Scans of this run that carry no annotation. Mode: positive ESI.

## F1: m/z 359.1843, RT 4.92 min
81.0704:6 83.0863:4 84.0672:5 109.1285:5 121.1014:7 143.0484:5 147.1168:5 173.1332:8 231.0853:5 251.9163:5 296.7248:6 323.2354:6 341.1732:12 341.2471:14 359.1812:100

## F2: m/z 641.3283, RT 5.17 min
212.0655:38 224.0657:100 225.0693:7 315.1680:17 337.1494:65 338.1550:5 349.1493:14 355.1610:3 641.3275:2

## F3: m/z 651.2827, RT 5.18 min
63.9682:7 73.0822:6 140.0677:9 180.1017:46 333.1238:9 347.1048:17 349.7656:9 359.1035:11 365.1170:100 366.1171:13 388.1297:9 472.1919:12 651.2786:15

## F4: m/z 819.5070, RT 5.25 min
68.0252:2 158.0021:3 185.1547:3 332.8590:3 429.2298:17 447.2415:100 448.2424:12 465.2559:5 470.2527:3 611.6486:3 715.2695:3

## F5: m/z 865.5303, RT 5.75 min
80.9484:100 82.9456:6 435.2480:2 437.2651:20 438.2689:3 473.2407:33 473.3123:3 474.2428:5 807.8781:3

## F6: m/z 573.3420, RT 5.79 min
146.0575:17 148.0732:21 202.0838:100 203.0867:5 281.1622:4 315.1675:62 316.1700:5 327.1675:34 328.1700:3 573.3408:12

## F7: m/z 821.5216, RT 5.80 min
51.0281:3 69.9498:3 332.8594:4 366.1665:4 429.2300:32 430.2353:10 447.2415:100 448.2474:17 449.2493:6 465.2521:10 470.2606:6 543.9258:3 782.2015:4

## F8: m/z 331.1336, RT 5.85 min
90.0908:4 107.0866:4 120.8822:5 143.1344:5 232.0252:6 331.1333:100

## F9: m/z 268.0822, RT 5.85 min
100.9616:5 106.8686:5 200.0197:8 206.0634:7 215.1193:6 221.0853:10 224.1250:9 235.1018:12 253.0596:6 268.0822:100

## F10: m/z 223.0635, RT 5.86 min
50.0754:22 56.9655:47 63.9015:25 93.0702:39 107.0856:35 121.1017:35 155.9749:36 168.0627:31 199.9970:35 223.0634:100

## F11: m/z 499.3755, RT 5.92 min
118.8659:7 284.3341:7 499.3815:100

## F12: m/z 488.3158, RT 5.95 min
69.0918:3 136.8962:3 210.1205:4 261.7863:4 488.3144:100

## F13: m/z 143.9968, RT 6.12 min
56.9656:19 60.9585:3 62.9298:17 70.0133:8 79.0185:92 80.0165:3 81.0150:4 84.9602:100 88.0237:84 97.0082:7 97.0290:7 98.0605:3 102.9706:27 103.9559:6 116.0020:3 116.9719:3 120.0240:4 120.9650:10 120.9808:13 121.9663:94 122.0195:57 134.0123:9

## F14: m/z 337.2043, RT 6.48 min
61.9229:2 319.1937:59 320.1973:6 337.2046:100

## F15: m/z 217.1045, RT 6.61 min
95.0858:11 105.0704:6 121.1010:7 133.1013:6 135.1167:11 140.9173:6 146.1319:5 147.1170:7 161.1323:6 217.1046:100

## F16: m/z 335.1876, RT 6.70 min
56.9656:5 189.0807:6 232.0942:4 239.0957:6 268.9945:4 335.1882:100

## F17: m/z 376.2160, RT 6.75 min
118.0859:4 151.0756:8 335.1887:57 335.2258:4 336.1917:9 353.2000:100 354.2033:14 371.2086:6 376.2173:6

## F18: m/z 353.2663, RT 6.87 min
77.0629:6 100.0884:6 205.2476:7 230.1391:11 286.2699:7 353.2661:100

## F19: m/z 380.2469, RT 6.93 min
70.9142:4 84.9604:4 115.8916:5 124.8758:5 129.0695:5 198.7923:5 234.1505:5 321.2095:31 339.2202:100 340.2233:7 357.1835:8 357.2312:65 375.1852:15 375.2428:6

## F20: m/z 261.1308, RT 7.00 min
119.0774:7 200.8321:7 243.1392:11 261.1305:100

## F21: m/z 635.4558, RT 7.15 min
108.9361:2 112.9670:2 149.0957:3 337.2039:37 338.2096:2 355.2153:100 356.2187:11 373.2259:19 378.2307:4 635.4570:10

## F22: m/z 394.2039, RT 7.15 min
70.0661:3 78.0185:3 82.0880:3 113.9597:3 120.0797:3 351.1626:12 353.1777:24 369.1720:11 371.1879:100 372.1907:10 394.2007:6

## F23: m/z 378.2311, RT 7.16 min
62.9536:4 75.9498:3 77.9164:4 123.0648:4 126.9928:3 162.8262:4 183.9232:3 337.2046:35 355.2154:100 356.2204:8 373.2254:17 378.2310:6

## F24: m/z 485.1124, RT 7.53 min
53.0386:3 79.0181:4 87.0718:4 155.1956:4 199.1581:4 227.1539:5 396.2195:4 485.1132:100

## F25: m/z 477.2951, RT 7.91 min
50.8968:4 104.0024:5 169.1157:6 264.0135:6 341.2420:21 470.3665:6 474.5047:5 477.2941:100

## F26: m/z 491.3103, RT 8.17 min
54.8713:6 66.4881:6 83.1798:6 341.2430:35 491.3121:100

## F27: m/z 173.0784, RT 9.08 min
61.0047:2 82.0143:2 86.1175:3 100.0247:12 118.0351:10 122.0194:3 149.9404:6 173.0784:100

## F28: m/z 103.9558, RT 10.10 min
60.2374:4 60.5709:4 60.5768:5 62.9298:100 71.3073:4

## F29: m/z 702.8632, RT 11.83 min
70.9415:4 71.0061:3 85.1161:4 90.9770:45 143.9714:4 158.9641:57 226.9515:100 227.9583:5 314.2093:5 352.0364:5 362.9261:12

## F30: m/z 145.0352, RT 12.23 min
62.9297:2 84.9602:16 97.0080:8 102.9706:4 121.9663:13 122.0194:100 140.0298:2 145.0353:5

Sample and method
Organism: Rattus norvegicus
Acquired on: Q Exactive
Material: feces
Time: time point 2
Latitude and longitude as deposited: 42.06 N, 87.67 W
Treatment: control diet
Strain: Sprague Dawley
Extract: methanol-water methanol-water (1:1)
Method: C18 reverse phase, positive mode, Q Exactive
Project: ONR Primary - Stool and Plasma
